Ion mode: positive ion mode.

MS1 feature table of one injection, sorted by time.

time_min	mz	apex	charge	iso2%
16.78	648.634	6.6e1	-	-
16.78	650.647	6.2e1	-	-
16.78	471.343	2.1e1	-	-
16.78	304.979	1.9e1	-	-
16.78	541.559	1.8e1	-	-
16.79	662.647	6.5e1	-	-
16.79	541.123	6.4e1	-	-
16.79	661.634	4.4e1	-	-
16.79	538.162	4.4e1	1	-
16.79	651.665	3.7e1	-	-
16.79	556.583	2.7e1	-	-
16.79	543.117	2.5e1	-	-
16.79	821.551	2.2e1	-	-
16.79	537.162	6.0e1	-	-
16.79	647.633	4.5e1	-	-
16.79	146.980	3.4e1	-	-
16.79	587.527	2.8e1	-	-
16.80	538.170	5.3e1	-	-
16.80	621.434	3.5e1	-	-
16.80	583.603	3.1e1	-	-
16.80	615.551	3.1e1	-	-
16.80	730.724	2.3e1	-	-
16.80	740.694	2.0e1	-	-
16.80	186.151	1.7e1	-	-
16.81	634.624	7.1e1	-	-
16.81	638.642	5.5e1	-	-
16.81	644.607	5.4e1	-	-
16.81	526.532	4.4e1	-	-
16.81	546.493	3.2e1	-	-
16.81	765.488	2.5e1	-	-
16.81	555.554	2.1e1	-	-
16.81	669.607	2.1e1	-	-
16.81	509.487	2.0e1	-	-
16.81	521.475	2.0e1	-	-
16.82	650.652	6.3e1	-	-
16.82	581.575	4.5e1	-	-
16.82	537.169	3.8e1	-	-
16.82	687.637	3.0e1	-	-
16.82	698.635	3.0e1	-	-
16.82	563.520	3.0e1	-	-
16.82	625.640	2.8e1	-	-
16.83	678.673	5.5e1	-	-
16.83	427.285	4.9e1	-	-
16.83	670.619	4.3e1	-	-
16.83	685.636	2.6e1	-	-
16.83	506.460	2.3e1	-	-
16.83	713.673	1.7e1	-	-
16.84	596.600	6.7e1	-	-
16.84	649.633	4.4e1	-	-
16.84	182.189	3.9e1	-	-
16.84	537.510	3.6e1	-	-
16.84	534.496	3.3e1	-	-
16.84	701.655	2.3e1	-	-
16.84	523.489	2.2e1	-	-
16.84	609.603	5.1e1	-	-
16.84	680.682	4.5e1	-	-
16.84	563.532	3.9e1	-	-
16.84	273.170	3.8e1	-	-
16.84	577.535	3.8e1	-	-
16.84	601.542	3.6e1	-	-
16.84	512.510	3.2e1	-	-
16.84	700.674	3.2e1	-	-
16.84	399.312	2.9e1	-	-
16.84	611.634	2.4e1	-	-
16.84	498.496	2.4e1	-	-
16.85	582.584	7.1e1	-	-
16.85	662.661	6.8e1	-	-
16.85	610.621	6.7e1	-	-
16.85	510.497	3.4e1	-	-
16.85	657.589	3.1e1	-	-
16.85	217.106	2.5e1	-	-
16.85	301.148	1.9e1	-	-
16.86	568.573	6.1e1	-	-
16.86	616.575	5.8e1	-	-
16.86	658.620	4.6e1	-	-
16.86	672.638	4.5e1	-	-
16.86	565.535	4.0e1	-	-
16.86	528.540	3.6e1	-	-
16.86	525.510	3.0e1	-	-
16.86	508.488	2.8e1	-	-
16.86	597.510	2.7e1	-	-
16.86	304.976	2.4e1	-	-
16.86	505.438	1.9e1	-	-
16.86	170.099	1.8e1	-	-
16.87	552.542	6.4e1	-	-
16.87	630.588	6.3e1	-	-
16.87	690.668	5.4e1	-	-
16.87	595.590	5.0e1	-	-
16.87	647.620	4.4e1	-	-
16.87	702.664	4.2e1	-	-
16.87	628.570	3.9e1	-	-
16.87	567.561	3.8e1	-	-
16.87	509.477	1.7e1	-	-
16.87	527.544	1.7e1	-	-
16.88	660.640	6.0e1	-	-
16.88	536.515	5.3e1	-	-
16.88	593.575	5.2e1	-	-
16.88	619.587	4.7e1	-	-
16.88	574.529	4.4e1	-	-
16.88	129.988	3.6e1	-	-
16.88	720.721	3.3e1	-	-
16.88	559.493	2.4e1	-	-
16.88	545.474	2.1e1	-	-
16.89	265.965	6.0e1	-	-
16.89	633.605	5.3e1	-	-
16.89	637.636	5.3e1	-	-
16.89	414.269	4.2e1	-	-
16.89	575.526	3.4e1	-	-
16.89	600.542	3.3e1	-	-
16.89	682.642	3.3e1	-	-
16.89	684.647	3.2e1	-	-
16.89	657.601	3.1e1	-	-
16.89	573.513	2.7e1	-	-
16.89	752.713	2.2e1	-	-
16.89	102.089	1.8e1	-	-
16.90	624.639	5.9e1	-	-
16.90	656.607	4.5e1	-	-
16.90	686.642	4.5e1	-	-
16.90	522.497	3.5e1	-	-
16.90	586.535	3.2e1	-	-
16.90	614.574	3.2e1	-	-
16.90	215.128	3.1e1	-	-
16.90	712.672	3.0e1	-	-
16.90	498.499	1.8e1	-	-
16.90	591.560	5.2e1	-	-
16.90	704.688	4.7e1	-	-
16.90	671.615	3.8e1	-	-
16.90	730.704	3.7e1	-	-
16.90	549.506	3.3e1	-	-
16.90	561.509	3.1e1	-	-
16.90	563.521	3.1e1	-	-
16.90	597.616	2.7e1	-	-
16.90	555.565	2.6e1	-	-
16.90	697.626	2.2e1	-	-
16.91	550.533	5.2e1	-	-
16.91	603.554	4.5e1	-	-
16.91	548.520	4.4e1	-	-
16.91	718.708	4.4e1	-	-
16.91	551.530	4.2e1	-	-
16.91	725.681	2.3e1	-	-
16.91	355.286	1.7e1	-	-
16.92	610.613	6.9e1	1	-
16.92	648.635	6.6e1	-	-
16.92	617.581	4.6e1	-	-
16.92	229.140	3.6e1	-	-
16.92	430.913	3.4e1	-	-
16.92	673.632	3.2e1	-	-
16.92	520.483	2.7e1	-	-
16.92	511.502	2.7e1	-	-
16.92	521.476	2.6e1	-	-
16.92	583.587	2.3e1	-	-
16.92	496.483	2.2e1	-	-
16.92	639.519	2.0e1	-	-
16.92	715.682	2.0e1	-	-
16.93	576.547	6.4e1	1	-
16.93	538.526	6.0e1	-	-
16.93	613.540	5.0e1	-	-
16.93	158.966	4.9e1	-	-
16.93	619.584	4.4e1	-	-
16.93	642.597	3.1e1	-	-
16.93	102.127	3.0e1	-	-
16.93	689.682	2.8e1	-	-
16.93	146.983	2.4e1	-	-
16.93	186.150	1.9e1	-	-
16.93	399.302	1.8e1	-	-
16.94	441.299	4.8e1	-	-
16.94	702.679	4.3e1	-	-
16.94	672.642	3.7e1	-	-
16.94	651.663	3.6e1	-	-
16.94	129.990	3.4e1	-	-
16.94	522.502	3.3e1	-	-
16.94	657.611	3.0e1	-	-
16.94	182.189	2.5e1	-	-
16.94	362.932	2.1e1	-	-
16.94	691.696	2.0e1	-	-
16.95	506.456	2.2e1	-	-
16.95	665.514	1.9e1	-	-
16.95	952.601	3.9e1	1	-
16.95	487.374	2.6e1	-	-
16.95	626.648	1.7e1	-	-
16.96	684.640	3.4e1	-	-
16.96	692.688	3.4e1	-	-
16.96	393.312	2.6e1	-	-
16.96	575.397	2.0e1	-	-
16.97	193.161	7.1e1	-	-
16.97	674.650	4.2e1	-	-
16.97	571.482	2.7e1	-	-
16.97	651.534	2.3e1	-	-
16.99	282.280	6.4e1	-	-
16.99	254.247	5.9e1	-	-
16.99	431.321	3.7e1	-	-
16.99	575.518	2.9e1	-	-
16.99	665.682	2.1e1	-	-
17.00	341.796	4.9e1	-	-
17.00	175.149	4.7e1	-	-
17.00	962.579	4.5e1	-	-
17.00	198.185	4.3e1	-	-
17.00	1034.996	2.7e1	-	-
17.00	572.511	2.5e1	-	-
17.00	622.427	2.0e1	-	-
17.01	621.447	4.9e1	-	-
17.01	606.585	4.9e1	-	-
17.01	212.197	4.6e1	-	-
17.01	249.173	4.3e1	-	-
17.01	680.707	4.2e1	-	-
17.01	1274.921	3.4e1	-	-
17.01	173.132	2.2e1	-	-
17.01	539.539	2.0e1	-	-
17.01	584.615	1.8e1	-	-
17.01	211.169	4.7e1	-	-
17.01	229.202	4.6e1	-	-
17.01	734.760	1.6e1	-	-
17.02	682.624	3.1e1	-	-
17.03	591.563	3.8e1	-	-
17.03	894.484	3.5e1	-	-
17.03	647.610	3.5e1	-	-
17.03	1028.550	2.9e1	-	-
17.03	594.401	2.5e1	-	-
17.03	511.494	1.8e1	-	-
17.03	149.026	1.7e1	-	-
17.04	576.538	5.8e1	-	-
17.04	1027.561	5.7e1	-	-
17.04	915.467	2.4e1	-	-
17.05	550.534	6.1e1	-	-
17.05	893.493	6.1e1	-	-
17.05	789.508	3.7e1	-	-
17.05	304.974	3.6e1	-	-
17.05	670.638	3.5e1	-	-
17.05	593.401	3.5e1	-	-
17.05	854.459	3.0e1	-	-
17.05	779.504	3.0e1	-	-
17.05	525.519	2.6e1	-	-
17.05	790.529	2.4e1	-	-
17.05	557.472	2.1e1	-	-
17.06	893.480	5.7e1	-	-
17.06	589.542	5.2e1	-	-
17.06	565.548	5.1e1	-	-
17.06	656.615	5.1e1	-	-
17.06	643.585	4.1e1	-	-
17.06	694.717	2.9e1	-	-
17.06	391.282	2.3e1	-	-
17.06	554.556	6.2e1	1	-
17.06	635.628	6.2e1	-	-
17.06	368.390	5.5e1	-	-
17.06	670.615	5.4e1	-	-
17.06	934.523	5.0e1	1	-
17.06	642.584	4.8e1	-	-
17.06	677.666	4.8e1	-	-
17.06	569.580	3.5e1	-	-
17.06	599.517	3.0e1	-	-
17.06	521.480	2.8e1	-	-
17.07	605.574	5.5e1	-	-
17.07	572.517	4.7e1	1	-
17.07	273.167	4.6e1	-	-
17.07	659.616	3.8e1	-	-
17.07	821.535	2.5e1	-	-
17.07	186.150	2.2e1	-	-
17.07	482.468	2.1e1	-	-
17.07	466.425	2.0e1	-	-
17.08	658.627	6.7e1	-	-
17.08	742.499	5.1e1	-	-
17.08	551.530	4.7e1	-	-
17.08	628.565	4.7e1	-	-
17.08	718.712	4.6e1	-	-
17.08	520.487	3.3e1	-	-
17.08	859.612	3.3e1	-	-
17.08	742.714	2.7e1	-	-
17.08	713.679	2.2e1	-	-
17.08	498.907	2.0e1	-	-
17.08	530.474	2.0e1	-	-
17.09	588.537	5.6e1	-	-
17.09	619.596	5.5e1	-	-
17.09	651.653	4.5e1	-	-
17.09	653.671	4.1e1	-	-
17.09	747.531	3.9e1	-	-
17.09	722.696	3.8e1	-	-
17.09	748.523	2.9e1	-	-
17.09	726.693	2.6e1	-	-
17.09	754.723	2.5e1	-	-
17.09	480.451	2.1e1	-	-
17.10	536.511	6.0e1	-	-
17.10	581.575	5.6e1	-	-
17.10	694.698	5.3e1	-	-
17.10	628.581	4.4e1	-	-
17.10	570.588	4.4e1	-	-
17.10	740.694	2.7e1	-	-
17.10	469.923	2.6e1	-	-
17.10	484.491	2.4e1	-	-
17.10	569.456	2.1e1	-	-
17.10	782.736	1.9e1	-	-
17.10	197.978	1.8e1	-	-
17.11	548.515	6.0e1	-	-
17.11	633.606	5.8e1	-	-
17.11	584.604	4.9e1	-	-
17.11	664.454	4.4e1	-	-
17.11	744.730	3.8e1	-	-
17.11	547.493	3.2e1	-	-
17.11	801.557	2.8e1	-	-
17.11	509.488	2.3e1	-	-
17.12	602.562	6.4e1	-	-
17.12	591.557	6.4e1	-	-
17.12	666.663	6.0e1	-	-
17.12	661.646	5.9e1	-	-
17.12	656.600	5.8e1	-	-
17.12	718.703	5.3e1	-	-
17.12	563.526	4.7e1	-	-
17.12	583.596	4.5e1	-	-
17.12	724.671	4.1e1	-	-
17.12	934.531	3.8e1	-	-
17.12	728.700	3.0e1	-	-
17.12	508.932	2.5e1	-	-
17.12	527.543	2.5e1	-	-
17.12	452.408	2.1e1	-	-
17.12	511.500	2.0e1	-	-
17.12	737.550	1.6e1	-	-
17.12	637.640	5.4e1	-	-
17.12	675.645	5.2e1	-	-
17.12	629.578	4.1e1	-	-
17.12	506.469	3.2e1	-	-
17.12	685.631	3.0e1	-	-
17.12	528.539	2.8e1	-	-
17.12	571.490	2.5e1	-	-
17.13	623.620	7.1e1	-	-
17.13	526.531	5.7e1	-	-
17.13	663.655	5.4e1	-	-
17.13	577.542	5.3e1	-	-
17.13	579.565	5.3e1	-	-
17.13	589.537	5.0e1	-	-
17.13	706.706	4.7e1	1	-
17.13	399.305	4.1e1	-	-
17.13	587.521	3.1e1	-	-
17.13	640.667	3.1e1	-	-
17.13	713.666	2.9e1	-	-
17.13	747.718	2.5e1	-	-
17.13	759.743	2.2e1	-	-
17.13	326.878	1.7e1	-	-
17.14	686.645	6.2e1	-	-
17.14	574.532	6.1e1	-	-
17.14	933.522	5.2e1	-	-
17.14	601.536	5.1e1	-	-
17.14	669.602	4.3e1	-	-
17.14	760.732	3.2e1	-	-
17.14	518.467	2.5e1	-	-
17.14	393.294	1.8e1	-	-
17.14	687.215	1.6e1	-	-
17.14	478.436	1.6e1	-	-
17.15	611.630	4.2e1	-	-
17.15	510.500	3.9e1	-	-
17.15	622.440	3.2e1	-	-
17.15	683.613	2.8e1	-	-
17.15	558.492	2.8e1	-	-
17.15	519.453	2.0e1	-	-
17.15	585.608	1.6e1	-	-
17.16	560.510	5.0e1	-	-
17.16	625.636	4.4e1	-	-
17.16	724.696	3.3e1	-	-
17.16	229.146	3.2e1	-	-
17.16	532.492	3.0e1	-	-
17.16	215.129	2.8e1	-	-
17.17	720.692	6.3e1	-	-
17.17	548.510	5.8e1	-	-
17.17	420.317	5.8e1	-	-
17.17	422.344	4.4e1	-	-
17.17	553.541	3.8e1	-	-
17.17	695.637	3.8e1	-	-
17.17	496.491	3.7e1	-	-
17.17	464.378	3.4e1	-	-
17.17	639.663	3.1e1	-	-
17.17	146.983	3.0e1	-	-
17.17	427.288	2.7e1	-	-
17.17	689.166	2.6e1	-	-
17.17	530.836	2.5e1	-	-
17.17	634.873	2.3e1	-	-
17.17	513.521	1.8e1	-	-
17.17	673.899	1.6e1	-	-
17.17	692.697	6.1e1	-	-
17.17	549.511	5.2e1	-	-
17.17	563.535	4.6e1	-	-
17.17	654.587	4.4e1	-	-
17.17	613.543	4.0e1	-	-
17.17	859.615	3.4e1	1	-
17.17	504.450	2.7e1	-	-
17.17	543.469	2.7e1	-	-
17.17	612.526	2.5e1	-	-
17.17	619.445	2.5e1	-	-
17.17	559.501	2.3e1	-	-
17.17	778.736	1.9e1	-	-
17.18	692.682	7.0e1	-	-
17.18	672.640	6.5e1	-	-
17.18	663.666	5.2e1	-	-
17.18	708.699	5.2e1	-	-
17.18	643.584	4.7e1	-	-
17.18	539.529	4.2e1	-	-
17.18	685.640	4.1e1	-	-
17.18	697.640	3.9e1	-	-
17.18	653.681	3.4e1	-	-
17.18	641.563	3.4e1	-	-
17.18	853.458	2.8e1	-	-
17.18	146.979	2.8e1	-	-
17.18	471.338	2.8e1	-	-
